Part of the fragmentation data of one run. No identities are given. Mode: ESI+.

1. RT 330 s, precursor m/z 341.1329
339.246 253
339.079 210
338.896 286
320.881 306
313.371 353
311.907 263
301.195 140
294.889 120
283.154 223
280.868 170
276.896 213
273.910 253
213.096 206
210.900 203
190.987 186
190.955 999
175.150 280
156.918 346
154.937 633
136.927 196
81.070 246

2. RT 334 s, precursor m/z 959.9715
953.493 695
942.912 478
942.494 565
931.161 643
834.845 869
805.571 738
792.773 825
789.332 634
777.471 834
700.168 625
694.961 556
689.001 782
663.333 504
648.930 643
589.837 712
551.301 452
533.028 487
526.821 582
523.965 894
384.762 687
375.925 617
347.236 999

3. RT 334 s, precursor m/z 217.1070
217.105 999
199.996 96
199.092 40
196.993 129
175.975 101
166.080 66
152.023 56

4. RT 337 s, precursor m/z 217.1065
217.104 999
207.482 29
206.584 50
197.970 71
164.953 75

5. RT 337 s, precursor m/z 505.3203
505.317 999
503.326 115
502.825 166
502.307 180
498.489 195
477.271 106
357.210 105
323.943 105
299.194 96
276.861 104
260.175 115
249.166 172
233.129 97
202.121 94
191.128 143
184.134 124
161.120 156
147.101 148
133.084 207
117.093 476
107.073 97
103.076 259

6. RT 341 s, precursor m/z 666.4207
666.418 999
664.438 136
663.938 153
663.405 39
440.818 36
410.180 31
402.990 30
325.222 38
322.123 29
219.167 32
191.131 36
180.111 30
177.109 33
172.102 29
161.111 48
153.069 27
147.107 47
133.088 78
131.109 52
117.089 94
103.073 78
101.058 36

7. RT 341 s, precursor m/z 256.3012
256.301 999
241.949 52
240.278 78
239.147 50
228.116 65
227.198 119
181.033 72
133.063 24

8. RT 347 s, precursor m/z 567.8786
565.348 602
565.118 414
545.342 452
520.314 371
515.959 427
500.817 410
431.874 440
427.986 495
424.808 384
411.117 410
402.820 572
336.806 431
295.233 414
221.139 376
189.114 474
175.138 380
150.096 384
147.103 376
133.086 649
119.099 389
117.093 999
89.061 414

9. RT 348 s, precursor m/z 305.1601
305.157 999
301.088 82
271.037 16
241.133 94
238.919 51
215.086 68
212.237 95
210.913 138
153.026 73
112.991 128
91.059 60

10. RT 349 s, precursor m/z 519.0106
517.051 312
507.490 999
505.586 260
498.988 394
498.490 443
497.578 382
476.814 275
463.810 235
378.173 330
351.892 238
323.196 348
320.041 250
297.121 275
277.988 254
272.831 480
258.964 382
192.130 293
191.129 467
161.120 474
159.045 467
147.104 382
89.058 269

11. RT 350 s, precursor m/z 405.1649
405.162 999
389.195 113
387.144 189
386.895 208
385.862 100
385.167 203
384.305 119
384.214 102
383.115 117
371.144 163
369.166 147
369.140 175
367.150 282
356.200 116
351.123 346
351.036 120
300.038 113
288.090 143
285.187 147
277.004 133
250.108 106
167.061 142

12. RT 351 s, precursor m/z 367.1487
367.150 999
349.150 88
349.066 83
329.889 81
323.204 80
321.128 124
309.148 107
308.899 87
305.205 82
288.247 90
288.201 88
287.186 365
282.292 84
279.180 186
277.206 83
261.183 107
260.165 100
259.162 85
243.166 453
241.146 159
225.159 91
223.146 80

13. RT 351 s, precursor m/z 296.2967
296.297 999
279.224 128
276.769 32
257.243 141
237.182 74
236.915 82
214.188 51
125.134 128
103.040 141

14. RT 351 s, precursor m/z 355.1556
355.156 999
353.280 37
353.192 45
353.171 55
335.956 70
296.299 164
275.208 72
273.182 48
272.892 86
264.239 78
142.940 115
97.063 125

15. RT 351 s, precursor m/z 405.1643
405.169 999
394.157 165
387.988 133
387.150 128
386.898 110
385.156 537
383.151 212
370.140 118
369.380 118
367.165 133
367.135 158
351.125 178
344.980 136
321.173 131
303.169 271
297.181 140
287.190 200
274.893 112
271.083 150
257.117 131
240.983 121
183.048 130

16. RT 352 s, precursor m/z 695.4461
695.441 999
693.466 159
692.956 142
682.229 51
680.062 63
594.326 55
461.281 56
327.204 55
310.280 61
309.278 119
296.293 55
279.181 60
276.172 57
227.198 52
205.141 95
199.102 78
196.104 67
161.120 62
153.100 57
147.107 170
133.085 59
107.070 50

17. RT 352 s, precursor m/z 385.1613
385.157 504
378.861 75
369.160 102
368.148 80
367.145 999
349.134 52
323.218 60
305.203 353
302.815 55
288.190 56
287.196 258
269.179 189
262.179 52
261.165 109
260.165 68
259.161 78
243.163 164
241.148 69
227.089 59
225.155 62
154.935 51
127.077 52

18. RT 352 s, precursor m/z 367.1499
367.149 999
349.914 104
349.130 192
341.134 77
329.366 86
321.123 176
306.197 104
305.200 228
303.186 107
297.902 102
289.230 79
287.190 455
285.178 137
270.188 127
269.176 98
266.863 128
261.184 211
259.156 84
244.169 78
243.167 152
241.142 88
225.153 162

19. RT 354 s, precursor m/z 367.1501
367.149 957
365.292 215
365.126 230
350.996 307
336.886 319
306.245 218
305.172 212
300.887 334
299.906 358
298.903 253
287.190 379
269.190 411
268.165 227
261.179 999
243.274 289
243.169 292
224.153 253
223.133 227
211.110 304
190.953 230
160.121 283
117.108 268

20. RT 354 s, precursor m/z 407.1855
407.185 999
405.157 83
402.668 82
399.250 129
388.900 277
387.167 110
386.893 85
385.163 93
375.885 99
368.001 96
367.854 86
367.148 109
293.840 91
287.184 85
267.169 80
240.168 110
224.931 111
220.130 86
189.077 82
148.106 81
109.100 80
85.100 128

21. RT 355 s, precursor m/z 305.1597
305.161 999
285.291 48
269.917 78
267.989 40
265.134 61
259.073 14
251.919 114
247.164 31
237.101 39

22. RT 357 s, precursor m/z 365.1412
363.262 469
363.069 394
355.198 757
346.829 605
337.885 999
329.219 485
325.176 507
322.901 136
310.223 575
308.148 454
282.834 658
281.924 530
245.026 598
202.112 749
157.087 636

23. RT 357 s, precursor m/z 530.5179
507.487 734
498.491 485
405.160 452
399.835 485
370.771 584
313.113 423
232.143 390
218.134 406
218.045 427
211.946 377
188.088 460
187.114 448
177.114 850
176.121 410
166.089 469
153.069 518
147.105 999
143.108 556
137.135 365
117.092 410
103.077 788
87.080 489

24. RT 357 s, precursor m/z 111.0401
93.114 999

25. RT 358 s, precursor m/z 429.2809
429.280 999
427.336 146
427.297 161
419.348 165
413.167 102
411.263 399
409.883 121
408.866 95
408.444 99
405.158 240
393.223 145
391.858 172
363.856 130
315.701 185
293.888 192
279.066 148
266.184 155
241.198 108
236.864 113
236.066 187
226.939 95
192.148 110

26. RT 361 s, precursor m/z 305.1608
305.162 999
239.135 117
214.914 110
212.924 30
204.905 20
136.012 103

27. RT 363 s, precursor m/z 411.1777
394.172 176
393.159 999
373.653 213
371.032 250
368.190 184
366.795 202
353.169 220
349.218 437
335.847 246
332.222 184
331.217 840
313.209 529
287.186 419
279.183 184
269.187 191
261.175 735
259.164 202
232.059 261
229.118 176
127.073 182
117.085 178
95.092 193

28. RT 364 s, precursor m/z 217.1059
217.106 999
190.045 110
157.085 108
97.989 98

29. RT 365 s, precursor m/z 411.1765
411.172 999
395.160 66
393.187 94
393.161 118
375.294 62
353.279 81
349.231 94
347.222 110
331.231 104
331.212 130
314.242 76
313.207 82
310.995 70
310.926 65
299.126 65
294.236 78
287.199 65
277.217 99
259.177 55
227.200 63
223.153 63
119.090 63

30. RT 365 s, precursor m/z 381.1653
381.169 999
363.132 235
360.014 253
346.914 293
337.232 314
324.121 247
320.223 266
319.223 374
303.374 329
301.206 884
297.239 253
279.851 278
270.071 296
263.257 250
257.165 275
243.170 305
242.170 247
221.125 238
211.072 250
181.062 404
153.109 275
127.076 238

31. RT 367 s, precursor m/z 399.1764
399.174 980
397.264 202
382.163 180
381.165 999
380.933 96
380.115 96
365.157 104
364.175 148
363.149 281
341.273 92
319.279 202
310.913 105
301.328 108
301.203 186
289.913 101
279.189 90
275.193 104
243.170 127
225.147 114
161.094 90
151.099 340
116.069 103

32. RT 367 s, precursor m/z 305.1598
305.157 999
288.870 65
221.933 44
193.021 55
91.053 155

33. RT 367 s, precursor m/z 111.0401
96.915 211
91.026 112
88.023 999
79.022 121

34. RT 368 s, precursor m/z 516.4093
516.404 999
501.798 45
500.324 44
495.321 51
489.341 55
457.381 63
456.524 42
456.383 155
425.215 46
376.994 53
316.838 47
263.182 49
234.914 50
227.196 69
223.076 47
156.096 50
145.111 62
136.119 42
133.087 44
112.086 65
103.077 49
95.086 48

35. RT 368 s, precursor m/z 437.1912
437.186 999
435.152 64
422.227 76
419.177 244
417.305 60
376.240 123
376.188 63
375.243 269
375.179 70
365.145 68
344.412 64
337.069 63
332.223 68
331.217 95
317.171 60
305.228 66
287.191 68
261.178 135
259.156 73
241.146 58
215.021 79
202.951 63

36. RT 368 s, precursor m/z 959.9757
959.962 999
931.462 180
888.745 227
882.327 201
879.197 265
867.587 270
837.309 215
783.385 196
730.238 180
697.448 185
680.043 178
676.084 180
613.383 192
578.333 187
578.175 322
576.745 196
437.186 265
327.192 213
278.074 182
255.229 178
187.035 187
101.065 199

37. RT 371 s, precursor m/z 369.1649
369.162 999
367.270 98
367.195 177
367.107 90
355.855 72
351.165 81
349.192 118
328.872 86
325.329 79
321.117 76
320.688 83
320.309 76
289.207 79
287.187 125
266.947 73
253.184 75
251.173 88
190.952 370
172.944 81
154.930 118
137.155 132
136.924 244

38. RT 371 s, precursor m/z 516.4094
512.609 425
512.309 414
477.233 490
456.386 740
437.241 520
419.290 484
393.216 470
366.018 445
333.217 455
310.282 549
309.285 425
271.153 425
262.125 864
227.058 459
191.123 405
172.059 509
167.066 490
155.099 689
133.084 999
120.092 475
102.067 445
89.059 569

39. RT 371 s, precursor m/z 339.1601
339.158 999
337.200 118
337.101 417
327.869 156
316.044 51
253.144 147
244.871 288
163.151 58
144.939 181
142.941 221

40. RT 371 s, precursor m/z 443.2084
443.207 999
441.329 116
440.365 86
438.185 115
437.192 94
419.177 137
417.964 72
401.299 90
401.213 70
384.036 78
381.281 92
374.697 126
364.319 171
363.310 927
361.251 113
316.901 83
303.897 123
195.127 304
176.126 104
142.937 89
133.093 111
89.052 97

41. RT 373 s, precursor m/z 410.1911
394.345 100
394.179 99
392.174 302
389.162 161
387.176 777
381.862 155
370.165 138
369.169 999
369.109 133
351.178 146
338.319 134
270.202 121
269.914 138
261.085 139
233.155 139
229.955 126
229.073 173
190.952 251
172.940 185
140.918 189
136.920 219
85.101 158

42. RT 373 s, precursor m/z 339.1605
339.160 999
337.206 53
337.100 26
292.915 39
273.881 18
265.014 83
191.047 75
142.943 171

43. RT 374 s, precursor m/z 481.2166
481.216 999
435.525 74
433.247 76
419.271 296
401.283 61
377.243 75
376.180 65
375.247 132
357.239 86
344.122 59
331.214 68
317.165 85
287.183 101
282.878 65
279.189 78
261.182 62
252.096 64
243.163 220
225.157 103
183.071 57
145.101 65
89.063 62

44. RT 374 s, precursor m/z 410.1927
410.197 368
405.201 91
402.776 72
393.200 171
393.171 238
392.197 153
392.174 181
389.166 153
388.173 155
387.174 611
369.169 999
351.897 166
351.153 132
333.136 191
253.179 153
219.210 223
190.943 205
175.100 235
169.051 217
154.934 189
145.103 205
85.101 194

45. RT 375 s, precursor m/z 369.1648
369.164 999
367.316 45
367.258 23
367.088 39
363.434 31
353.182 27
351.327 23
351.149 54
335.131 26
326.873 24
308.322 27
301.082 27
251.173 23
243.904 31
208.963 72
190.954 56
172.942 25
154.933 92
146.998 34
138.916 35
136.920 78
85.106 25

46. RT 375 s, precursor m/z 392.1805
388.171 255
387.171 981
372.677 185
372.160 411
370.173 205
369.167 999
364.887 174
351.151 330
332.292 351
319.157 333
302.901 265
272.892 250
259.051 177
229.941 229
208.964 489
205.007 304
190.974 221
190.945 216
185.918 276
172.945 304
149.023 187
97.010 213

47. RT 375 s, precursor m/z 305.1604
305.157 999
246.862 45
245.874 105
99.934 23

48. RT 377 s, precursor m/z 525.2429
525.244 999
514.817 59
506.815 56
445.291 332
425.500 62
421.274 75
420.270 64
419.257 92
384.155 61
375.254 103
357.234 73
331.215 65
313.263 65
281.175 62
271.021 56
265.884 64
261.182 58
251.081 88
249.152 71
207.049 67
172.114 67
97.101 58

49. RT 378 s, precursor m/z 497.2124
497.209 693
481.368 206
475.666 223
427.483 287
389.843 214
385.081 346
385.014 214
379.833 244
369.910 292
363.396 223
347.167 270
342.097 202
323.079 356
305.072 259
302.862 266
293.126 999
290.967 349
275.117 408
272.958 593
237.151 254
213.157 206
151.006 199

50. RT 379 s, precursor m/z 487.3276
487.324 999
485.321 35
484.267 29
481.265 23
474.332 21
465.715 20
464.900 21
407.334 130
376.886 25
338.032 29
333.106 42
313.192 20
312.281 24
303.189 26
298.837 32
292.978 27
285.070 20
241.224 27
231.007 24
223.930 29
219.061 23
127.168 28

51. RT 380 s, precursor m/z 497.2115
497.209 999
480.221 303
475.281 361
459.282 247
437.844 218
416.748 215
415.859 226
367.378 300
353.870 298
348.822 242
293.129 399
282.154 303
275.115 401
272.954 438
259.090 244
257.068 215
239.108 210
239.091 218
213.163 244
210.961 279
200.067 247
177.115 223

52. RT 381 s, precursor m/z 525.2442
525.242 999
522.659 193
505.303 176
460.283 164
451.268 148
446.282 147
445.282 434
443.286 157
426.844 208
420.274 173
401.255 267
271.131 165
261.174 310
254.924 151
241.222 148
233.067 181
225.071 196
223.926 139
201.945 151
189.045 232
129.054 162
89.060 165

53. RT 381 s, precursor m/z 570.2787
567.308 189
564.653 154
549.623 143
516.781 146
490.328 131
489.311 999
445.282 245
421.246 132
413.791 124
375.242 166
373.910 139
328.293 143
313.207 359
312.822 122
261.192 153
237.059 161
225.155 140
207.048 125
205.145 129
179.099 125
167.085 155
89.061 217

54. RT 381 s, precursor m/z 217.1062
217.106 999
215.084 114
200.922 75
191.156 105
174.971 72
164.023 114
149.016 121

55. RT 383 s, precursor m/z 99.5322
99.531 999
88.529 225
88.024 349

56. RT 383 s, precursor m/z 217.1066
217.104 999
207.042 32
200.926 104
195.115 184
175.097 59
154.947 165
151.015 91

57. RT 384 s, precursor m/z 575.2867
575.282 999
572.273 177
563.297 118
542.345 140
510.772 140
510.681 130
495.396 150
495.328 135
469.338 160
459.318 109
455.330 109
431.811 150
410.990 116
408.188 117
337.312 105
328.790 179
240.110 126
234.075 115
233.046 133
177.110 156
174.071 136
138.032 151

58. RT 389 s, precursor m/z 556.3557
556.351 999
554.365 361
553.853 234
553.333 151
545.864 80
513.302 88
509.275 101
450.883 73
423.813 85
399.203 85
391.857 79
385.875 84
336.176 140
255.232 83
218.919 77
217.072 69
210.115 94
207.061 71
175.098 122
168.863 77
152.060 112
89.057 110

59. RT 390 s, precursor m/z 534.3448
534.337 999
532.816 54
532.384 65
532.347 73
531.835 110
531.326 61
509.780 47
455.027 47
445.971 65
435.801 48
428.846 51
354.868 50
353.234 48
324.158 45
321.977 47
284.099 47
270.250 42
265.163 82
233.068 50
189.041 41
97.099 50
84.086 41

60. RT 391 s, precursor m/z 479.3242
479.324 473
476.295 368
459.533 400
455.774 512
454.264 414
418.887 375
404.048 343
357.182 361
341.046 410
294.205 361
288.198 379
285.185 407
277.095 687
261.125 365
193.130 396
177.112 757
177.001 358
169.201 368
166.089 340
133.087 494
95.087 343
89.059 999

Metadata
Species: Homo sapiens
Acquired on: maXis
Preparation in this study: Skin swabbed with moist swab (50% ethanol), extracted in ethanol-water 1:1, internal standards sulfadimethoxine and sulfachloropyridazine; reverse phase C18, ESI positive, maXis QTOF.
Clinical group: healthy
Material: facial skin swab
Extract: ethanol-water 1:1
Method: C18 reverse phase, ESI positive, maXis
Project: Shiseido skin samples
